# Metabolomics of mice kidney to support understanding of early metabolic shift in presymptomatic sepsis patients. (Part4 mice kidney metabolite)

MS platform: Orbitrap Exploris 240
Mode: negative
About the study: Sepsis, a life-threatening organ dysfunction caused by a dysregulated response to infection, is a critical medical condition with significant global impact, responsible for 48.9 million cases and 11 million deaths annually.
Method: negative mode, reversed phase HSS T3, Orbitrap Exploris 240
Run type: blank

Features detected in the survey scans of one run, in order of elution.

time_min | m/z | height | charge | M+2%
2.97 | 311.852 | 2.4e4 | - | -
2.98 | 102.934 | 7.7e4 | - | -
2.98 | 147.947 | 5.1e4 | - | -
2.98 | 217.871 | 3.0e4 | - | -
3.03 | 218.867 | 3.2e4 | - | -
3.05 | 257.857 | 4.7e4 | - | -
3.05 | 455.786 | 3.8e4 | - | -
3.05 | 136.905 | 2.3e4 | - | -
3.08 | 102.934 | 7.8e4 | - | -
3.13 | 216.870 | 4.3e4 | - | -
3.15 | 496.790 | 5.4e4 | - | -
3.16 | 502.780 | 2.7e4 | - | -
3.16 | 601.717 | 2.4e4 | - | -
3.16 | 613.718 | 2.1e4 | - | -
3.16 | 145.924 | 2.0e4 | - | -
3.19 | 142.914 | 6.6e4 | - | -
3.19 | 199.851 | 6.4e4 | - | -
3.19 | 261.851 | 6.0e4 | - | -
3.19 | 212.911 | 4.9e4 | - | -
3.19 | 186.904 | 4.2e4 | - | -
3.19 | 127.942 | 4.1e4 | - | -
3.19 | 241.793 | 4.0e4 | - | -
3.19 | 157.901 | 3.7e4 | - | -
3.19 | 135.895 | 2.9e4 | - | -
3.19 | 215.934 | 2.7e4 | - | -
3.19 | 114.934 | 2.6e4 | - | -
3.19 | 202.929 | 2.5e4 | - | -
3.19 | 251.822 | 2.4e4 | - | -
3.19 | 243.790 | 2.1e4 | - | -
3.20 | 611.718 | 4.1e4 | - | -
3.23 | 242.887 | 7.8e4 | - | -
3.25 | 217.871 | 3.2e4 | - | -
3.28 | 102.934 | 8.5e4 | - | -
3.36 | 332.796 | 2.5e4 | - | -
3.38 | 216.871 | 4.1e4 | - | -
3.45 | 102.934 | 7.8e4 | - | -
3.49 | 216.869 | 4.3e4 | - | -
3.52 | 157.872 | 4.9e4 | - | -
3.52 | 658.715 | 2.6e4 | - | -
3.54 | 102.934 | 8.1e4 | - | -
3.59 | 314.735 | 2.1e4 | - | -
3.64 | 102.934 | 8.4e4 | - | -
3.64 | 145.941 | 4.7e4 | - | -
3.64 | 216.870 | 3.9e4 | - | -
3.64 | 486.787 | 2.0e4 | - | -
3.65 | 200.859 | 3.2e4 | - | -
3.76 | 102.934 | 8.2e4 | - | -
3.76 | 228.897 | 3.1e4 | - | -
3.77 | 673.706 | 2.7e4 | - | -
3.77 | 420.789 | 2.1e4 | - | -
3.80 | 145.925 | 2.3e4 | - | -
3.81 | 102.934 | 7.1e4 | - | -
3.81 | 208.935 | 3.2e4 | - | -
3.84 | 136.905 | 2.2e4 | - | -
3.84 | 554.719 | 2.0e4 | - | -
3.86 | 171.910 | 2.1e4 | - | -
3.91 | 143.910 | 2.8e4 | - | -
3.94 | 148.939 | 2.8e4 | - | -
3.97 | 195.907 | 4.1e4 | - | -
3.98 | 208.935 | 3.2e4 | - | -
4.00 | 186.934 | 2.5e4 | - | -
4.00 | 593.937 | 2.4e4 | - | -
4.00 | 248.887 | 2.0e4 | - | -
4.01 | 274.859 | 8.5e4 | - | -
4.01 | 349.867 | 4.5e4 | - | -
4.01 | 117.936 | 4.3e4 | - | -
4.01 | 320.864 | 3.4e4 | - | -
4.01 | 560.939 | 3.1e4 | - | -
4.01 | 302.874 | 3.1e4 | - | -
4.01 | 338.830 | 3.0e4 | - | -
4.01 | 548.938 | 2.7e4 | - | -
4.01 | 751.867 | 2.3e4 | - | -
4.01 | 411.016 | 2.2e4 | - | -
4.02 | 232.931 | 9.5e4 | - | -
4.02 | 126.881 | 8.3e4 | - | -
4.02 | 302.063 | 7.9e4 | - | -
4.02 | 403.008 | 6.7e4 | - | -
4.02 | 432.011 | 5.1e4 | - | -
4.02 | 398.005 | 5.1e4 | - | -
4.02 | 309.070 | 3.2e4 | - | -
4.02 | 339.838 | 2.9e4 | - | -
4.02 | 492.223 | 2.8e4 | - | -
4.02 | 221.025 | 2.7e4 | - | -
4.02 | 506.168 | 2.6e4 | - | -
4.02 | 389.036 | 2.5e4 | - | -
4.02 | 153.900 | 2.5e4 | - | -
4.02 | 442.017 | 2.4e4 | - | -
4.02 | 730.091 | 2.2e4 | - | -
4.02 | 242.091 | 2.1e4 | - | -
4.02 | 351.064 | 2.1e4 | - | -
4.02 | 561.944 | 2.0e4 | - | -
4.03 | 300.992 | 9.8e4 | - | -
4.03 | 158.908 | 9.3e4 | - | -
4.03 | 213.918 | 7.7e4 | - | -
4.03 | 475.376 | 7.6e4 | - | -
4.03 | 302.989 | 7.5e4 | - | -
4.03 | 223.073 | 7.0e4 | - | -
4.03 | 520.375 | 6.6e4 | - | -
4.03 | 702.096 | 6.3e4 | 1 | -
4.03 | 372.192 | 5.8e4 | - | -
4.03 | 424.235 | 5.3e4 | - | -
4.03 | 233.051 | 5.0e4 | - | -
4.03 | 229.937 | 4.8e4 | - | -
4.03 | 416.201 | 4.7e4 | - | -
4.03 | 589.369 | 4.6e4 | - | -
4.03 | 393.202 | 4.6e4 | - | -
4.03 | 326.206 | 4.6e4 | - | -
4.03 | 383.232 | 4.5e4 | - | -
4.03 | 397.214 | 4.4e4 | - | -
4.03 | 543.157 | 4.2e4 | - | -
4.03 | 397.276 | 4.2e4 | - | -
4.03 | 143.952 | 4.1e4 | - | -
4.03 | 443.220 | 3.9e4 | - | -
4.03 | 175.942 | 3.9e4 | - | -
4.03 | 89.941 | 3.7e4 | - | -
4.03 | 278.049 | 3.7e4 | - | -
4.03 | 287.076 | 3.6e4 | - | -
4.03 | 327.084 | 3.5e4 | - | -
4.03 | 638.309 | 3.5e4 | - | -
4.03 | 604.949 | 3.2e4 | - | -
4.03 | 439.207 | 3.1e4 | - | -
4.03 | 292.034 | 3.0e4 | - | -
4.03 | 562.205 | 3.0e4 | - | -
4.03 | 527.162 | 2.8e4 | - | -
4.03 | 539.163 | 2.8e4 | - | -
4.03 | 230.047 | 2.6e4 | - | -
4.03 | 434.011 | 2.6e4 | - | -
4.03 | 254.060 | 2.5e4 | - | -
4.03 | 486.186 | 2.4e4 | - | -
4.03 | 189.940 | 2.4e4 | - | -
4.03 | 266.023 | 2.4e4 | - | -
4.03 | 258.073 | 2.4e4 | - | -
4.03 | 329.099 | 2.2e4 | - | -
4.03 | 533.128 | 2.0e4 | - | -
4.04 | 493.211 | 9.8e4 | - | -
4.04 | 484.189 | 7.7e4 | - | -
4.04 | 103.920 | 7.6e4 | - | -
4.04 | 335.228 | 6.5e4 | - | -
4.04 | 240.076 | 6.4e4 | - | -
4.04 | 369.189 | 5.8e4 | - | -
4.04 | 87.925 | 5.7e4 | - | -
4.04 | 447.205 | 4.5e4 | - | -
4.04 | 140.150 | 4.4e4 | - | -
4.04 | 424.217 | 4.2e4 | - | -
4.04 | 330.072 | 3.9e4 | - | -
4.04 | 443.004 | 3.4e4 | - | -
4.04 | 273.048 | 2.7e4 | - | -
4.04 | 377.222 | 2.6e4 | - | -
4.04 | 431.003 | 2.4e4 | - | -
4.04 | 257.078 | 2.2e4 | - | -
4.04 | 483.182 | 2.2e4 | - | -
4.04 | 282.071 | 2.1e4 | - | -
4.04 | 294.840 | 2.0e4 | - | -
4.04 | 239.087 | 2.0e4 | - | -
4.05 | 188.941 | 7.1e4 | - | -
4.05 | 378.212 | 6.4e4 | - | -
4.05 | 274.037 | 6.0e4 | - | -
4.05 | 352.053 | 5.7e4 | - | -
4.05 | 264.009 | 3.9e4 | - | -
4.05 | 185.947 | 3.7e4 | - | -
4.05 | 157.931 | 3.5e4 | - | -
4.05 | 288.021 | 3.4e4 | - | -
4.05 | 605.938 | 2.9e4 | - | -
4.05 | 304.985 | 2.9e4 | - | -
4.05 | 266.006 | 2.6e4 | - | -
4.05 | 701.091 | 2.3e4 | - | -
4.05 | 297.044 | 2.1e4 | - | -
4.06 | 203.890 | 5.6e4 | - | -
4.06 | 136.863 | 4.6e4 | - | -
4.06 | 106.944 | 4.2e4 | - | -
4.06 | 398.059 | 4.0e4 | - | -
4.06 | 283.060 | 3.9e4 | - | -
4.06 | 342.025 | 2.6e4 | - | -
4.06 | 448.006 | 2.4e4 | - | -
4.06 | 141.936 | 2.1e4 | - | -
4.08 | 168.836 | 3.9e4 | - | -
4.08 | 172.830 | 2.7e4 | - | -
4.09 | 214.893 | 2.0e4 | - | -
4.10 | 130.936 | 5.5e4 | - | -
4.11 | 134.895 | 7.9e4 | - | -
4.11 | 163.897 | 6.9e4 | - | -
4.11 | 212.911 | 3.5e4 | - | -
4.11 | 145.923 | 2.6e4 | - | -
4.11 | 165.894 | 2.4e4 | - | -
4.11 | 186.904 | 2.3e4 | - | -
4.11 | 127.942 | 2.3e4 | - | -
4.13 | 210.879 | 7.5e4 | - | -
4.13 | 145.881 | 5.9e4 | - | -
4.13 | 142.914 | 4.6e4 | - | -
4.14 | 98.939 | 4.3e4 | - | -
4.15 | 252.916 | 9.6e4 | - | -
4.15 | 101.934 | 8.6e4 | - | -
4.15 | 115.921 | 8.0e4 | - | -
4.15 | 99.926 | 6.8e4 | - | -
4.15 | 121.904 | 5.3e4 | - | -
4.15 | 261.851 | 4.3e4 | - | -
4.15 | 241.914 | 3.9e4 | - | -
4.15 | 200.859 | 3.8e4 | - | -
4.15 | 136.892 | 2.3e4 | - | -
4.15 | 135.895 | 2.3e4 | - | -
4.15 | 215.934 | 2.1e4 | - | -
4.16 | 350.858 | 2.9e4 | - | -
4.17 | 102.934 | 8.1e4 | - | -
4.17 | 191.867 | 2.6e4 | - | -
4.17 | 539.788 | 2.3e4 | - | -
4.17 | 235.942 | 2.2e4 | - | -
4.19 | 498.785 | 7.5e4 | - | -
4.19 | 500.785 | 6.6e4 | 1 | 39
4.19 | 654.720 | 4.0e4 | 1 | -
4.19 | 93.909 | 3.6e4 | - | -
4.19 | 225.883 | 2.0e4 | - | -
4.20 | 226.900 | 8.2e4 | - | -
4.20 | 295.882 | 6.9e4 | - | -
4.20 | 469.781 | 6.2e4 | - | -
4.20 | 146.931 | 6.0e4 | - | -
4.20 | 309.856 | 5.3e4 | - | -
4.20 | 159.894 | 3.4e4 | - | -
4.20 | 225.912 | 2.1e4 | - | -
4.21 | 145.941 | 5.5e4 | - | -
4.21 | 263.866 | 5.3e4 | - | -
4.21 | 267.887 | 5.1e4 | - | -
4.21 | 75.009 | 4.2e4 | - | -
4.21 | 342.825 | 4.1e4 | - | -
4.21 | 173.876 | 4.0e4 | - | -
4.21 | 228.897 | 3.3e4 | - | -
4.21 | 332.796 | 3.0e4 | - | -
4.21 | 83.931 | 2.1e4 | - | -
4.22 | 240.872 | 7.2e4 | - | -
4.22 | 244.884 | 2.8e4 | - | -
4.24 | 156.895 | 3.2e4 | - | -
4.25 | 262.858 | 2.0e4 | - | -
4.28 | 102.934 | 7.0e4 | - | -
4.28 | 455.758 | 3.5e4 | - | -
4.28 | 461.795 | 3.3e4 | - | -
4.28 | 599.717 | 2.7e4 | - | -
4.29 | 311.852 | 2.1e4 | - | -
4.30 | 128.878 | 4.4e4 | - | -
4.33 | 141.913 | 6.8e4 | - | -
4.36 | 253.965 | 4.5e4 | - | -
4.39 | 289.942 | 2.4e4 | - | -
4.39 | 601.717 | 2.2e4 | - | -
4.39 | 291.939 | 2.1e4 | - | -
4.39 | 457.784 | 2.0e4 | - | -
4.42 | 217.871 | 2.8e4 | - | -
4.43 | 217.902 | 2.4e4 | - | -
4.46 | 102.934 | 6.9e4 | - | -
4.48 | 126.874 | 4.9e4 | - | -
4.48 | 210.885 | 2.2e4 | - | -
4.50 | 200.851 | 3.1e4 | - | -
4.51 | 239.931 | 3.8e4 | - | -
4.52 | 237.934 | 1.0e5 | - | -
4.52 | 229.902 | 9.3e4 | - | -
4.52 | 103.040 | 6.9e4 | - | -
4.52 | 247.962 | 5.9e4 | - | -
4.52 | 191.020 | 4.7e4 | - | -
4.52 | 185.962 | 2.3e4 | - | -
4.56 | 255.861 | 4.0e4 | - | -
4.56 | 215.905 | 3.4e4 | - | -
4.58 | 242.887 | 8.8e4 | - | -
4.58 | 171.879 | 6.0e4 | - | -
4.62 | 203.844 | 5.2e4 | - | -
4.62 | 184.856 | 4.3e4 | - | -
4.63 | 102.934 | 7.4e4 | - | -
4.65 | 202.848 | 2.8e4 | - | -
4.69 | 163.897 | 6.4e4 | - | -
4.69 | 212.911 | 3.0e4 | - | -
4.69 | 136.906 | 2.6e4 | - | -
4.69 | 227.902 | 2.5e4 | - | -
4.70 | 216.870 | 4.2e4 | - | -
4.70 | 322.767 | 2.2e4 | - | -
4.73 | 102.934 | 6.5e4 | - | -
4.73 | 228.960 | 2.3e4 | - | -
4.74 | 285.853 | 9.1e4 | - | -
4.74 | 112.988 | 2.1e4 | - | -
4.75 | 137.036 | 3.5e4 | - | -
4.75 | 178.087 | 2.1e4 | - | -
4.76 | 247.885 | 2.7e4 | - | -
4.76 | 334.838 | 2.4e4 | - | -
4.77 | 259.816 | 4.1e4 | - | -
4.77 | 158.893 | 2.1e4 | - | -
4.80 | 218.817 | 4.2e4 | - | -
4.82 | 217.871 | 2.9e4 | - | -
4.83 | 534.780 | 2.9e4 | - | -
4.85 | 225.916 | 4.0e4 | - | -
4.85 | 253.955 | 2.9e4 | - | -
4.85 | 281.950 | 2.3e4 | - | -
4.86 | 235.944 | 5.2e4 | - | -
4.88 | 216.870 | 3.8e4 | - | -
4.88 | 218.868 | 2.8e4 | - | -
4.93 | 181.838 | 2.1e4 | - | -
4.94 | 206.840 | 2.1e4 | - | -
4.96 | 314.735 | 2.0e4 | - | -
4.97 | 274.960 | 2.7e4 | - | -
4.99 | 338.859 | 8.7e4 | - | -
4.99 | 334.838 | 2.1e4 | - | -
5.02 | 239.931 | 2.1e4 | - | -
5.03 | 232.859 | 4.1e4 | - | -
5.03 | 281.902 | 2.7e4 | - | -
5.04 | 210.884 | 3.3e4 | - | -
5.05 | 453.786 | 6.9e4 | - | -
5.05 | 466.817 | 2.8e4 | - | -
5.08 | 229.902 | 5.9e4 | - | -
5.09 | 247.962 | 3.3e4 | - | -
5.09 | 232.840 | 2.6e4 | - | -
5.09 | 185.962 | 2.1e4 | - | -
5.10 | 227.905 | 6.3e4 | - | -
5.10 | 275.824 | 4.1e4 | - | -
5.11 | 186.904 | 3.2e4 | - | -
5.11 | 159.855 | 2.6e4 | - | -
5.11 | 200.859 | 2.1e4 | - | -
5.11 | 145.925 | 2.0e4 | - | -
5.13 | 285.909 | 3.5e4 | - | -
5.14 | 476.776 | 3.3e4 | - | -
5.14 | 646.686 | 3.1e4 | - | -
5.16 | 102.934 | 6.7e4 | - | -
5.20 | 278.828 | 2.9e4 | - | -
5.21 | 556.719 | 3.1e4 | - | -
5.23 | 320.886 | 6.4e4 | - | -
5.23 | 455.786 | 3.7e4 | 1 | -
5.23 | 365.884 | 2.1e4 | - | -
5.25 | 495.791 | 2.1e4 | - | -
5.26 | 197.890 | 5.4e4 | - | -
5.26 | 330.827 | 2.1e4 | - | -
5.27 | 326.830 | 9.9e4 | - | -
5.27 | 258.916 | 5.1e4 | - | -
5.27 | 159.869 | 4.1e4 | - | -
5.27 | 203.906 | 3.6e4 | - | -
5.27 | 349.836 | 2.9e4 | - | -
5.27 | 337.861 | 2.7e4 | - | -
5.27 | 280.825 | 2.4e4 | - | -
5.28 | 223.840 | 3.8e4 | - | -
5.28 | 298.835 | 2.4e4 | - | -
5.29 | 246.965 | 4.1e4 | - | -
5.29 | 234.856 | 3.1e4 | - | -
5.29 | 673.704 | 2.0e4 | - | -
5.30 | 265.851 | 7.0e4 | - | -
5.30 | 275.880 | 5.0e4 | - | -
5.30 | 185.884 | 3.7e4 | - | -
5.30 | 210.950 | 3.0e4 | - | -
5.30 | 408.789 | 2.2e4 | - | -
5.32 | 242.852 | 4.8e4 | - | -
5.32 | 141.868 | 3.6e4 | - | -
5.32 | 375.843 | 3.5e4 | - | -
5.32 | 174.829 | 2.8e4 | - | -
5.32 | 318.799 | 2.6e4 | - | -
5.32 | 176.979 | 2.3e4 | - | -
5.32 | 217.851 | 2.2e4 | - | -
5.33 | 220.845 | 2.5e4 | - | -
5.33 | 388.874 | 2.2e4 | - | -
5.34 | 157.899 | 7.4e4 | - | -
5.34 | 150.877 | 5.8e4 | - | -
5.34 | 191.932 | 2.1e4 | - | -
5.35 | 279.905 | 8.7e4 | - | -
5.35 | 185.875 | 6.4e4 | - | -
5.35 | 121.905 | 4.6e4 | - | -
5.35 | 220.814 | 4.5e4 | - | -
5.35 | 142.914 | 4.3e4 | - | -
5.35 | 273.827 | 4.2e4 | - | -
5.35 | 193.857 | 3.9e4 | - | -
5.35 | 420.841 | 3.6e4 | - | -
5.35 | 186.853 | 3.3e4 | - | -
5.35 | 217.871 | 3.2e4 | - | -
5.35 | 191.860 | 3.1e4 | - | -
5.35 | 241.914 | 2.7e4 | - | -
5.35 | 165.894 | 2.5e4 | - | -
5.37 | 486.786 | 2.7e4 | - | -
5.37 | 271.874 | 2.2e4 | - | -
5.37 | 262.858 | 2.1e4 | - | -
5.38 | 231.871 | 9.3e4 | - | -
5.38 | 211.831 | 3.9e4 | - | -
5.38 | 252.829 | 2.1e4 | - | -
5.38 | 193.839 | 2.0e4 | - | -
5.39 | 494.790 | 8.5e4 | - | -
5.39 | 328.828 | 4.3e4 | - | -
5.39 | 316.801 | 3.4e4 | - | -
5.39 | 201.802 | 2.7e4 | - | -
5.39 | 227.905 | 2.5e4 | - | -
5.40 | 243.890 | 4.3e4 | - | -
5.40 | 554.720 | 3.4e4 | - | -
5.40 | 269.877 | 3.4e4 | - | -
5.40 | 601.688 | 2.5e4 | - | -
5.40 | 420.789 | 2.3e4 | - | -
5.41 | 224.895 | 7.7e4 | - | -
5.41 | 724.702 | 2.9e4 | - | -
5.41 | 326.903 | 2.3e4 | - | -
5.41 | 227.879 | 2.3e4 | - | -
5.41 | 230.874 | 2.2e4 | - | -
5.43 | 267.848 | 4.6e4 | - | -
5.43 | 240.855 | 3.6e4 | - | -
5.43 | 443.831 | 2.2e4 | - | -
5.44 | 102.934 | 6.5e4 | - | -
5.44 | 308.864 | 4.7e4 | - | -
5.44 | 222.950 | 2.5e4 | - | -
5.44 | 280.869 | 2.3e4 | - | -
5.45 | 521.774 | 4.7e4 | - | -
5.45 | 484.789 | 4.1e4 | - | -
5.45 | 340.854 | 3.2e4 | - | -
5.45 | 404.846 | 3.0e4 | - | -
5.45 | 472.834 | 2.3e4 | - | -
5.46 | 234.924 | 6.2e4 | - | -
